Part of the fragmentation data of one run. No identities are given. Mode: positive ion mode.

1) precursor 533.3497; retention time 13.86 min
98.093 1
121.086 1
125.057 1
130.064 1
290.166 1
301.170 2
302.174 2
320.115 1
343.219 4
369.230 2
371.245 1
425.297 1
496.344 1
500.269 1
517.334 2
530.341 1
531.335 4
533.349 100

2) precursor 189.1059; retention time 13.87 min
91.048 68
94.056 43
102.043 82
105.047 76
106.046 100
108.925 32
109.022 35
111.027 37
114.036 36
117.051 33
118.056 52
119.050 47
129.058 36
131.056 53
132.064 44
146.052 41
147.064 52
173.097 47

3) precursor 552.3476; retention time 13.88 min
110.085 48
121.031 43
126.035 45
136.070 42
281.095 92
284.134 43
304.067 43
312.166 53
346.111 42
351.421 47
357.173 45
382.341 40
410.067 43
414.368 41
436.102 54
448.209 43
506.376 41
550.231 100

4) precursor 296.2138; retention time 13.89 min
94.061 95
97.039 51
99.014 60
103.046 99
105.067 58
106.064 75
115.051 55
118.074 55
120.083 60
121.021 60
126.049 100
145.074 64
147.095 81
263.117 83
267.129 54
277.182 90
278.076 86
280.178 72

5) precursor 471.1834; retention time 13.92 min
91.051 3
143.109 2
159.085 2
257.012 2
281.102 5
288.074 3
293.175 2
299.105 7
355.256 4
367.123 7
368.153 2
371.201 2
385.148 5
400.265 2
452.287 3
453.303 3
469.224 4
471.185 100

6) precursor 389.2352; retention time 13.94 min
95.078 14
105.067 52
117.071 29
119.083 22
121.062 58
129.066 14
131.090 24
265.160 80
267.174 33
293.191 100
294.190 21
295.177 36
321.185 63
327.195 40
328.185 20
339.188 24
353.220 49
354.216 24

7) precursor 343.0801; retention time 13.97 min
106.060 2
107.070 2
110.058 2
133.056 2
257.048 6
258.041 2
285.048 5
296.251 2
299.132 3
300.064 3
303.124 3
312.076 3
313.028 15
327.198 3
328.056 36
329.052 3
341.256 5
343.080 100

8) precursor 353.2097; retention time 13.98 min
91.051 100
102.086 53
107.048 51
109.091 54
136.075 62
157.111 59
248.101 56
255.073 47
266.095 75
290.096 54
292.122 53
294.129 48
300.134 53
316.116 52
321.186 46
324.166 96
337.158 54
351.101 91

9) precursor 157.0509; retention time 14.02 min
102.047 28
102.659 10
103.053 100
107.755 7
130.055 25

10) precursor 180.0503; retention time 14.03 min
93.972 10
94.990 65
96.034 100
97.019 27
98.000 63
102.032 20
103.039 21
104.049 57
106.058 33
107.996 30
108.042 29
110.069 14
111.002 10
133.049 16
146.069 15
164.896 7
177.076 6

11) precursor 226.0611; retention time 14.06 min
96.001 56
97.004 66
97.986 55
107.081 41
108.010 69
109.009 69
110.014 90
110.986 45
113.002 40
123.007 71
124.998 68
125.998 62
136.030 43
137.017 77
139.007 100
150.002 50
152.020 44
163.034 42

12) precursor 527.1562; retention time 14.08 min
95.077 5
123.036 6
149.024 5
267.066 6
287.103 9
298.115 7
316.217 6
320.074 6
331.160 7
349.307 5
391.244 5
395.180 9
413.227 6
485.181 5
509.270 5
524.193 7
525.158 10
527.155 100

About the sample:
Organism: Bacteria (unidentified marine isolate)
Instrument: micrOTOF-Q II
Study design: Marine bacteria isolates were grown in A1 liquid medium and extracted with ethyl acetate for molecular networking. Isolates are annotated with insecticidal and cytotoxic activity and origin.
Insecticidal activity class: C
Material: bacterial culture extract
Medium: A1 liquid medium
Extract: ethyl acetate
Method: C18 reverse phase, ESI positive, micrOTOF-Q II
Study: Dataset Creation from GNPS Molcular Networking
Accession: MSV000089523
